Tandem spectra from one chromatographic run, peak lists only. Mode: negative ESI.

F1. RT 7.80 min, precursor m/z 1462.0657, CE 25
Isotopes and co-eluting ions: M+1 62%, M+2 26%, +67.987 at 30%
{"x": [112.9849,659.5169,301.9495,808.6554,1440.5027,454.7311,228.7754,534.9719,395.9777,363.6917,346.8635,807.7313,76.0137,408.8075],
 "rel_int": [100,40,5,3,3,3,3,3,3,3,3,3,2,2]}

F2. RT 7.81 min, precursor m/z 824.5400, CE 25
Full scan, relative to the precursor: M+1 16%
{"x": [227.2026,764.5186,327.2349,328.2384,228.2063,329.2409,283.2449,284.2483,273.8262,401.2814,282.7980,718.1152,154.0338],
 "rel_int": [100,82,70,69,52,42,34,31,20,18,18,17,17]}

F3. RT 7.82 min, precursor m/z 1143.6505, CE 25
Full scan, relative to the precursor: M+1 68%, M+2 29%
{"x": [1143.6499,765.5907,86.7162,169.4722,101.2369],
 "rel_int": [100,5,4,4,4]}

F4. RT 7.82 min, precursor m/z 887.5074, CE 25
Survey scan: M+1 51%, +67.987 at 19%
{"x": [819.5214,281.2495,327.2343,283.2430,152.9959,613.6274,565.2612,556.7961,878.0756,501.8280,97.0279],
 "rel_int": [100,90,54,18,10,9,8,8,8,7,6]}

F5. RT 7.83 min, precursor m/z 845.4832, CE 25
{"x": [307.2653,102.9561,327.2343,170.9441,112.9854,659.5221,152.9958,257.7759,344.3174],
 "rel_int": [100,80,18,13,10,10,9,7,7]}

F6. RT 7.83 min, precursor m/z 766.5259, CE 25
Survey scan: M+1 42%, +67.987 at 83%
{"x": [243.1973,271.2290,255.2342,227.2015,706.5299,225.0062,510.2862,224.8329,654.1144,428.6894,168.0433,123.1182],
 "rel_int": [100,98,56,54,40,13,13,12,12,11,11,11]}

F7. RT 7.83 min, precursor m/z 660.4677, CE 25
{"x": [168.0429,78.9582,169.0466,122.9847],
 "rel_int": [100,37,13,5]}

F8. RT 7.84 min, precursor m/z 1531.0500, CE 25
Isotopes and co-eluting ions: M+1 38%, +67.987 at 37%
{"x": [112.9848,660.5233,659.5156,951.5858,208.2059,110.8852,680.3076,845.8799,97.8602],
 "rel_int": [100,12,11,6,5,5,5,5,5]}

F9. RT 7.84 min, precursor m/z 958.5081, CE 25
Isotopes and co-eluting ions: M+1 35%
{"x": [112.9850,180.9726,301.9543,844.3154,513.2972,351.7054,513.3851,477.8297,556.2689,501.1239,290.2225],
 "rel_int": [100,11,10,8,8,7,7,7,7,7,6]}

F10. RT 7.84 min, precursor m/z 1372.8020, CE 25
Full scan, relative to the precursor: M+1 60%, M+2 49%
{"x": [290.0900,87.0079,1372.8027,366.6781,109.0793,90.9809,99.0369,126.0549],
 "rel_int": [100,66,49,33,29,28,28,27]}

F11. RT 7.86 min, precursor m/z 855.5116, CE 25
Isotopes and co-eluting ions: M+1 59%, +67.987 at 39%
{"x": [112.9849,180.9730,659.5152],
 "rel_int": [100,11,10]}

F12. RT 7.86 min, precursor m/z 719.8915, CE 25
{"x": [659.5161,168.0429,660.5198,78.9582],
 "rel_int": [100,28,25,8]}

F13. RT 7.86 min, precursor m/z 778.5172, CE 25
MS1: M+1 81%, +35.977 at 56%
{"x": [778.5181,102.9558,280.9422,360.7770,469.7076,322.3578,99.8827,238.1588],
 "rel_int": [100,15,2,2,2,2,2,2]}

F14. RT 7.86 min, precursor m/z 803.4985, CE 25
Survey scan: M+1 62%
{"x": [659.5157,128.9592,302.2227,253.2175,281.2476,745.5008,165.2121,108.8802,301.2226,114.0996,88.9532],
 "rel_int": [100,41,35,31,28,23,21,19,19,19,18]}

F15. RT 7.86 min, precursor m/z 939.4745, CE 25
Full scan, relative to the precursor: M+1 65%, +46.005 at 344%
{"x": [112.9848,301.9029,881.5233,196.8575,271.0501,263.3167,391.1116,205.1353],
 "rel_int": [100,61,43,18,18,18,17,17]}

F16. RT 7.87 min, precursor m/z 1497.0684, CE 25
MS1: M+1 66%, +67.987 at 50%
{"x": [659.5162,762.5109,327.2329,285.7954,490.2882,168.0433,299.0924,228.0143,441.0685,301.8654],
 "rel_int": [100,11,9,9,9,8,8,8,7,6]}

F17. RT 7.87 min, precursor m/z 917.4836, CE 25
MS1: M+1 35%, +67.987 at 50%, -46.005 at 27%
{"x": [174.9559,242.9444,146.9603,102.9560,93.1311,771.2723,274.1405],
 "rel_int": [100,13,10,3,3,2,2]}

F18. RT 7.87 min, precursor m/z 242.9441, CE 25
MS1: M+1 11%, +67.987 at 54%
{"x": [174.9558,146.9607],
 "rel_int": [100,26]}

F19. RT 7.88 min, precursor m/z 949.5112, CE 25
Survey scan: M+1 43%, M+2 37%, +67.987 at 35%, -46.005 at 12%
{"x": [881.5220,241.0124,255.2334,327.2343,391.2276,152.9946,553.2781,223.0014,328.9971,283.2449,102.9558,873.1614,281.2517,253.2150],
 "rel_int": [100,27,24,21,17,11,9,7,6,6,6,5,5,5]}

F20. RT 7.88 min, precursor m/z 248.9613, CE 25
{"x": [112.9849,180.9121,213.9043,180.9730],
 "rel_int": [100,6,5,4]}

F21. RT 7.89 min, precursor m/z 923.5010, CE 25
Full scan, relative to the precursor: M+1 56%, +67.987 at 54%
{"x": [112.9849,180.9730,301.9029,119.9721],
 "rel_int": [100,11,7,3]}

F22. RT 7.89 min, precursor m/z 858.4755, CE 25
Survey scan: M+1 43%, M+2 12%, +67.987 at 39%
{"x": [112.9849,180.9727,241.0127,301.9469,281.2493,152.9960,78.9580,277.2191,223.0020,255.2326,805.0485,291.3369,605.1339],
 "rel_int": [100,10,6,5,5,4,3,3,3,3,3,2,2]}

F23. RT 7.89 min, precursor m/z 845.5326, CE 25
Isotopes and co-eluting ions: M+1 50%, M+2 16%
{"x": [307.2657,845.5273,327.2346,102.9560,279.2340,283.2456,152.9959,241.0122,267.2350,301.9006,785.6081,223.0016,664.1570,268.0634],
 "rel_int": [100,53,31,21,11,11,11,10,10,8,6,6,5,5]}

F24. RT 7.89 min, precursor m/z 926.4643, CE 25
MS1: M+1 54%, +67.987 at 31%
{"x": [112.9849,180.9733,248.9625,301.9533,627.6008,81.0332],
 "rel_int": [100,11,8,6,3,3]}

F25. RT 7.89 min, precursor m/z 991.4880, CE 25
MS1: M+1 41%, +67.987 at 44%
{"x": [112.9850,248.9632,180.9735,301.9025,388.9681,837.1722,656.6404,603.9221,233.9692,309.9062],
 "rel_int": [100,26,23,14,10,10,10,9,9,9]}

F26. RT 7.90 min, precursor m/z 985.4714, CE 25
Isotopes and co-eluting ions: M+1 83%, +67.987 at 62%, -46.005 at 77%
{"x": [174.9559,242.9438,301.9493,146.9604,112.9850,263.9017,88.8994,107.0360,146.0218],
 "rel_int": [100,42,16,12,10,8,7,7,7]}

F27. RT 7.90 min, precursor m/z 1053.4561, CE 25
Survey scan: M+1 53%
{"x": [174.9557,242.9430,170.9066,507.5923],
 "rel_int": [100,79,21,18]}

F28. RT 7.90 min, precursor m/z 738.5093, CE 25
{"x": [277.2186,253.2168,738.5150,303.2354,319.2304,678.5284,279.2324,227.2034,301.2741,736.3842,153.9119,273.2316],
 "rel_int": [100,61,29,25,24,22,21,19,12,12,11,10]}

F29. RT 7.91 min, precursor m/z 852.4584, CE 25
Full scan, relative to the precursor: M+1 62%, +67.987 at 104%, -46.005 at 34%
{"x": [174.9559,146.9607,523.0484,212.8558,663.6603,309.3394,238.7842,428.2870],
 "rel_int": [100,34,5,4,4,4,4,3]}

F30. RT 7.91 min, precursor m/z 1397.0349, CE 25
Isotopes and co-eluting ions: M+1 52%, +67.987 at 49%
{"x": [659.5156,227.2024,168.0432,559.8224,78.9579],
 "rel_int": [100,10,9,5,5]}

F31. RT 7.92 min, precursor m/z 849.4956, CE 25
{"x": [253.2181,174.9558,254.2211,789.5300,146.9606,327.2346,328.2368,102.9560,301.8999,283.2443,168.0432,284.2473,104.0327,553.3124],
 "rel_int": [100,52,46,35,15,14,13,7,6,6,5,5,4,4]}

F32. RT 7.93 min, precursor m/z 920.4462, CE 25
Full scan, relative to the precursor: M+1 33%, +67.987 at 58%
{"x": [174.9559,146.9608,242.9453,301.9498,296.8452,905.8609,221.1923,112.0614],
 "rel_int": [100,11,9,5,4,3,3,2]}

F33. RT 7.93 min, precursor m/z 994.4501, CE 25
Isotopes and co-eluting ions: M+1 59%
{"x": [112.9850,180.9729,248.9610,497.2225,780.9319,689.8691,263.7889,625.8176],
 "rel_int": [100,31,23,8,7,7,7,7]}

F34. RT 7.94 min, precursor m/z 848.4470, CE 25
{"x": [253.2181,788.5275,327.2344,283.2444,102.9560,168.0423,478.2951,301.2186,224.0695,552.3138],
 "rel_int": [100,28,28,12,6,4,4,4,3,3]}

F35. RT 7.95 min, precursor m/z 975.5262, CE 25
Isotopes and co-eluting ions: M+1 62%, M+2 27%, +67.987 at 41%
{"x": [907.5392,241.0110,281.2497,327.2328,283.2448,417.2426,152.9962,969.0352,179.9202,374.4257,597.3031],
 "rel_int": [100,27,21,12,8,8,8,7,6,6,6]}

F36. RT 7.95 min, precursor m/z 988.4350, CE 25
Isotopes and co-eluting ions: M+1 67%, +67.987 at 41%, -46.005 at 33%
{"x": [174.9561,242.9437,146.9610,198.0648,149.1466,209.2379,141.1829],
 "rel_int": [100,31,6,5,5,4,4]}

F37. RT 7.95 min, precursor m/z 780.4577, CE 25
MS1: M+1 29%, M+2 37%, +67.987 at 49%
{"x": [102.9561,169.9713,451.5851,82.2477,318.5278],
 "rel_int": [100,11,11,11,9]}

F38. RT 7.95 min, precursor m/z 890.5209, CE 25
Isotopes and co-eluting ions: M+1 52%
{"x": [112.9851,267.9693,548.2347,121.9706],
 "rel_int": [100,19,13,10]}

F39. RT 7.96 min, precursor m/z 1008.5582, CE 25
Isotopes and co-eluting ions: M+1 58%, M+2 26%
{"x": [940.5701,722.4443,111.8237,88.6057],
 "rel_int": [100,8,8,7]}

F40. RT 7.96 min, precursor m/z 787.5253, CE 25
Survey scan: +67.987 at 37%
{"x": [112.9850,659.5162,140.9064,674.4755,530.7108,564.0841,211.9821,525.4587,216.9229,211.1093],
 "rel_int": [100,10,6,6,5,5,5,4,4,4]}

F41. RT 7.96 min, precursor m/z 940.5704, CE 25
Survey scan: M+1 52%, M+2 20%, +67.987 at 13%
{"x": [940.5714,96.9592,102.9561,301.8977,170.1006,365.8211],
 "rel_int": [100,2,1,1,1,1]}

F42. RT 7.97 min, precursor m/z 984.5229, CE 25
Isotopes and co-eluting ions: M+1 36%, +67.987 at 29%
{"x": [112.9850,971.3893,102.9566,99.9801,180.9743,226.2393,519.7398,102.0693,540.2736],
 "rel_int": [100,8,8,8,8,8,7,7,7]}

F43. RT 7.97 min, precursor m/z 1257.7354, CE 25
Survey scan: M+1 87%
{"x": [1211.7372,113.0240,229.0914,217.9388,99.1362,76.0258],
 "rel_int": [100,88,68,67,64,54]}

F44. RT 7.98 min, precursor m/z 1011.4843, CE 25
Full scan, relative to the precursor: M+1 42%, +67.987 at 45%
{"x": [174.9559,242.9445,146.9601,943.5683,338.1617,310.9300,684.8371,276.8653,83.1057],
 "rel_int": [100,43,5,5,5,5,5,4,4]}

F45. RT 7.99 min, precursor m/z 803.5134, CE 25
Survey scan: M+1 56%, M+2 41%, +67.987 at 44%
{"x": [102.9561,685.5307,768.4644,283.0906,214.0967,195.0021,140.0360],
 "rel_int": [100,18,9,7,7,7,6]}

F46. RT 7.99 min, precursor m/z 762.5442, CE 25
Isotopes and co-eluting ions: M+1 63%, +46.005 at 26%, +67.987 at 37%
{"x": [227.2025,327.2345,685.5349,283.2461,168.0431,702.5273,452.2841,556.9850,534.4431],
 "rel_int": [100,99,52,50,32,25,22,20,20]}

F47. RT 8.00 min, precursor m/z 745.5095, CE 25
{"x": [685.5319,168.0429,78.9582,281.2495,253.2178,745.5080],
 "rel_int": [100,20,5,3,3,2]}

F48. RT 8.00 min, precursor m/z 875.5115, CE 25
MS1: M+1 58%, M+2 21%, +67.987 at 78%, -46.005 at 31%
{"x": [174.9559,146.9606,301.9481,118.9658,807.5038,328.9986],
 "rel_int": [100,24,4,4,3,3]}

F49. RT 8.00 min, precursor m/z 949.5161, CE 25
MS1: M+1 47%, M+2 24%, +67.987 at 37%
{"x": [112.9849,180.9730,248.9636,301.9443,412.1809,649.8804],
 "rel_int": [100,10,6,5,3,3]}

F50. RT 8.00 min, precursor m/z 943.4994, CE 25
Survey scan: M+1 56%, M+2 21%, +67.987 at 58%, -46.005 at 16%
{"x": [174.9559,242.9433,146.9608,301.9507],
 "rel_int": [100,14,8,3]}

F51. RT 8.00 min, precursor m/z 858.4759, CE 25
{"x": [241.0123,112.9849,277.2184,281.2500,278.2212,282.2526,152.9950,223.0014,78.9579,255.2329,418.2460,417.2435,242.0153,303.2345],
 "rel_int": [100,94,62,48,36,34,33,23,20,20,19,18,18,16]}

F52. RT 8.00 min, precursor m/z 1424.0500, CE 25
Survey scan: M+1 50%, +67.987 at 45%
{"x": [685.5305,686.5353,227.2030,168.0432,281.8087,338.3484,179.9923,334.3022],
 "rel_int": [100,81,17,13,11,8,8,8]}

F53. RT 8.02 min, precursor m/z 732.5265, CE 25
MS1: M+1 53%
{"x": [271.2294,253.2187,686.5268,281.2502,243.1969,279.2351,89.0238,732.5182,282.0384,104.9834,343.7505],
 "rel_int": [100,60,41,26,23,21,17,15,14,12,12]}

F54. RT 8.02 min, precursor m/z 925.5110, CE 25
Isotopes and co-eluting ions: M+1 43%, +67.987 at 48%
{"x": [857.5256,157.0123,241.0120,316.2772,277.2210,132.9145],
 "rel_int": [100,21,15,12,11,11]}

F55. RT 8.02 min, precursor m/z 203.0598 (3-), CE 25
{"x": [161.0130,203.0600,114.9379,118.9654,156.9988,580.4896,184.9496,144.5776,384.2064,182.7942,98.3199,295.8363],
 "rel_int": [100,32,12,7,5,5,5,5,4,4,4,4]}

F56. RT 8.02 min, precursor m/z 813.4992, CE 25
{"x": [112.9849,685.5319,745.5074],
 "rel_int": [100,9,2]}

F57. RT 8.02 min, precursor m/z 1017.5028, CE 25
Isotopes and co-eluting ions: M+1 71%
{"x": [112.9848,180.9733,248.9622,644.9818,119.9990,573.7202],
 "rel_int": [100,28,20,10,9,9]}

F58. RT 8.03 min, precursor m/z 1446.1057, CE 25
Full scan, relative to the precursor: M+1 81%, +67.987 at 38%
{"x": [685.5316,168.0428,78.9582,745.5303],
 "rel_int": [100,8,5,3]}

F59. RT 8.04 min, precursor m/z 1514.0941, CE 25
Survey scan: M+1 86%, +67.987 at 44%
{"x": [112.9849,685.5328,78.9581,1336.9923,150.9664,847.0225,347.4177,241.1893,258.2983,256.0485,147.2244,228.4907],
 "rel_int": [100,36,4,3,3,2,2,2,2,2,2,2]}

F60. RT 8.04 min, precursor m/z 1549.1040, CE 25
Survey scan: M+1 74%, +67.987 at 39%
{"x": [685.5319,327.2341,788.5128,168.0423,87.6362,253.2186,1376.6478,1041.1510,136.3890,1293.4772,105.9730,138.0525,94.5623],
 "rel_int": [100,9,9,6,5,5,5,5,5,5,4,4,4]}

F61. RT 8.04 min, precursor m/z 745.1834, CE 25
{"x": [685.5317,168.0428,78.9582,281.2487],
 "rel_int": [100,20,4,2]}

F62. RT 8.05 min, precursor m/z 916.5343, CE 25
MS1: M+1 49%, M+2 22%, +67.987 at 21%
{"x": [112.9849,128.6820,286.6007,82.0761,110.9380],
 "rel_int": [100,4,4,4,3]}

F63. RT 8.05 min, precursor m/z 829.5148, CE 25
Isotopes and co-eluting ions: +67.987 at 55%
{"x": [685.5291,152.9955,128.9590,255.2340,518.2526,256.2372,614.4578,78.9585,659.1205,391.2263,241.2674,135.1232,119.1457],
 "rel_int": [100,69,39,38,31,27,22,21,20,20,20,19,18]}

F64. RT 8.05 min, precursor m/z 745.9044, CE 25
{"x": [685.5317,168.0428,686.5357,78.9581,281.2497],
 "rel_int": [100,28,23,8,2]}

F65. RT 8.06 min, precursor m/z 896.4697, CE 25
{"x": [828.4835,255.2343,152.9964,391.2261,518.2500,495.7389,659.2141,112.9850,278.2726,352.3502,79.0805],
 "rel_int": [100,45,44,38,37,34,31,30,30,29,27]}

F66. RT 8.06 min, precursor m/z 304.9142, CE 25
{"x": [174.9558,146.9609,265.8667,284.7152,264.3282,106.9904],
 "rel_int": [100,18,4,4,4,3]}

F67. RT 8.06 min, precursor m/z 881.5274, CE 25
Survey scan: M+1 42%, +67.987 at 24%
{"x": [112.9849,685.5278,180.9734,881.5193,301.9531,597.3089],
 "rel_int": [100,10,9,5,3,3]}

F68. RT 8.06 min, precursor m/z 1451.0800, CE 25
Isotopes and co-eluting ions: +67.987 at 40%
{"x": [686.5359,685.5316,687.5372,253.2177,168.0429,688.4982,78.9581,227.2019,1225.5573,718.1475,142.0696,631.6530],
 "rel_int": [100,50,45,19,17,13,9,7,7,6,6,6]}

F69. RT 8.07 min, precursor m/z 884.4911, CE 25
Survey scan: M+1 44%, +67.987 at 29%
{"x": [112.9849,241.0127,281.2487,303.2348,180.9731,304.2368,282.2530,301.9022,152.9953,417.2440,418.2458,648.2150,223.0005,294.8410],
 "rel_int": [100,11,9,8,7,7,5,4,4,3,3,3,3,2]}

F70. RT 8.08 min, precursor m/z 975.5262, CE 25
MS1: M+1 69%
{"x": [907.5465,488.8905,281.2518,473.2950],
 "rel_int": [100,40,39,37]}

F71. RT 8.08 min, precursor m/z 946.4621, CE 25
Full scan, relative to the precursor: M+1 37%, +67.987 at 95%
{"x": [174.9559,146.9608,242.9443,302.7484,374.2015,480.1701],
 "rel_int": [100,11,10,4,3,3]}

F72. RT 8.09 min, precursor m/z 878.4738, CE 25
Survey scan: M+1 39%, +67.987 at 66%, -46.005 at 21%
{"x": [174.9559,146.9607,301.9004,144.1788,118.9657,188.9513,330.3701,360.8344],
 "rel_int": [100,31,9,3,3,3,3,3]}

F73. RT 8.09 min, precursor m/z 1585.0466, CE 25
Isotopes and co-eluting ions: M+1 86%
{"x": [112.9849,685.5344,217.2198,180.9715,1069.1769,1444.4580,560.8030,96.5517,255.5264,342.9452,125.7696,238.2303],
 "rel_int": [100,17,8,7,7,7,6,6,6,6,5,5]}

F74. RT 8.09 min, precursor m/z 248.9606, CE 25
{"x": [112.9848,180.9113,194.0011],
 "rel_int": [100,5,4]}

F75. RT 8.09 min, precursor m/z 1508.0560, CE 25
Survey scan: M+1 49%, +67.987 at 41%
{"x": [807.5106,255.2345,391.2286,217.0467,102.9567,635.3616,152.9949,407.5804,222.7631,200.3583,128.0365,79.2067,122.2035],
 "rel_int": [100,45,43,34,34,29,25,24,24,22,20,19,19]}

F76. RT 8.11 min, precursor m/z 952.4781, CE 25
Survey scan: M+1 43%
{"x": [112.9848,180.9740,884.5451,248.9615,147.0489,427.3069,621.1258,241.0165,202.1883,153.1544,323.8347,75.0426,268.9828],
 "rel_int": [100,12,9,7,4,4,4,4,4,4,4,4,4]}

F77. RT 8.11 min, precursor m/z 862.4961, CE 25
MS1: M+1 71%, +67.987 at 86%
{"x": [158.9778,130.9828,115.9199,302.1523,147.9576,87.9547],
 "rel_int": [100,41,25,10,10,9]}

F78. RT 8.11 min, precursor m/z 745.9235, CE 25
{"x": [685.5319,686.5350,168.0428,78.9582,281.2493,253.2184],
 "rel_int": [100,31,30,11,3,2]}

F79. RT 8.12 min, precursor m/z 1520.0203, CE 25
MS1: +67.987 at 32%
{"x": [112.9849,253.2186,301.9482,688.4983,227.2033,760.2091,108.3187,266.4905,243.7839,419.3429,560.0889,125.3515,103.6430],
 "rel_int": [100,13,9,8,6,5,4,4,4,4,4,4,4]}

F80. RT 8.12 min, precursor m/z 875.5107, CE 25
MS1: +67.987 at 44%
{"x": [174.9557,807.5050,146.9610,102.9562,253.2175,255.2345,391.2273,194.1297,308.6653,553.2810,152.9949],
 "rel_int": [100,57,24,19,12,9,9,8,7,7,6]}

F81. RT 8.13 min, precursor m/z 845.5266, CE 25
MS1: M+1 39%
{"x": [845.5255,307.2658,241.0136,152.9950,327.2356,293.2507,253.2190,464.1700,603.7047,279.2339],
 "rel_int": [100,72,30,21,19,18,16,14,14,13]}

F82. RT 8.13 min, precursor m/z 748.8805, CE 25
{"x": [253.2181,227.2021,688.4948,689.4994,254.2215,228.2053,452.2811,168.0427],
 "rel_int": [100,54,28,9,8,4,4,3]}

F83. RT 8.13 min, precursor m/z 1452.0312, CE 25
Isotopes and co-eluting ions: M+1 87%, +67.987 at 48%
{"x": [253.2182,688.4946,227.2023,452.2779,689.4890,1410.6840,225.1863],
 "rel_int": [100,88,51,6,3,3,3]}

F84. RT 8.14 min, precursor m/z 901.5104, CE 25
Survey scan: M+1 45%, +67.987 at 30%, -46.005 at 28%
{"x": [833.5218,281.2502,241.0131,253.2195,417.2453,112.9850,152.9955,833.3517,579.2945,855.5000,353.2239,202.7903],
 "rel_int": [100,24,21,18,16,11,7,7,6,5,4,3]}

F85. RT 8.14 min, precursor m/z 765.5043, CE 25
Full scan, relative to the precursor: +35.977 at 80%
{"x": [304.2386,456.8802,253.2177,602.3347,329.2557,201.0558],
 "rel_int": [100,84,72,64,59,55]}

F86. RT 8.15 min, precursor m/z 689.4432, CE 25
{"x": [253.2181,254.2215,227.2020,228.2054,168.0427,453.2840,452.2793,225.1858,224.0700],
 "rel_int": [100,72,56,34,8,4,3,3,3]}

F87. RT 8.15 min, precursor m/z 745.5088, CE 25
{"x": [685.5316,168.0428,281.2496,78.9581,253.2186,745.5031,152.9955],
 "rel_int": [100,22,8,7,3,3,3]}

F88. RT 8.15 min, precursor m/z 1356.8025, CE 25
{"x": [290.0891,87.0078,1356.8108,106.1046,619.0353,200.2202],
 "rel_int": [100,60,48,36,33,32]}

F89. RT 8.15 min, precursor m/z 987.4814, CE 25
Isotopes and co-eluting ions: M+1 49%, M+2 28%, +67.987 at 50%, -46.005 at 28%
{"x": [417.0124,655.2418,399.0018,236.9476,609.2407,371.0069,324.9669,254.9582,657.2415,180.9222,703.2421,212.2688,401.0945],
 "rel_int": [100,32,32,13,13,13,11,8,8,8,8,7,6]}

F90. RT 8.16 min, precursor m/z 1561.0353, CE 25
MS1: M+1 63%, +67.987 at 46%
{"x": [857.5226,255.2339,303.2329,241.0125,391.2268,553.2804,858.5206,152.9950,78.9578,223.0014,259.0216,217.3622,100.8951,146.6789],
 "rel_int": [100,19,17,15,9,7,6,6,4,3,2,2,2,2]}

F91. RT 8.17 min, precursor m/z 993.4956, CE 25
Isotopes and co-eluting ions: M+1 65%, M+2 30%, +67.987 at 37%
{"x": [857.5221,303.2333,241.0134,255.2327,391.2268,553.2824,152.9956,301.8963,78.9580,355.0283,484.8369],
 "rel_int": [100,24,21,21,14,10,7,6,5,4,4]}

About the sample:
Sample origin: Homo sapiens
Instrument: ABI Sciex 6600 TripleTOF
Run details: strain: PLC/PRF/5 (PLC) hepatocellular carcinoma cell line; material: Cultured cells; genotype: wild type; chromatography: HILIC; ACQUITY UPLC BEH Amide (100 x 2.1mm,1.7um)
Data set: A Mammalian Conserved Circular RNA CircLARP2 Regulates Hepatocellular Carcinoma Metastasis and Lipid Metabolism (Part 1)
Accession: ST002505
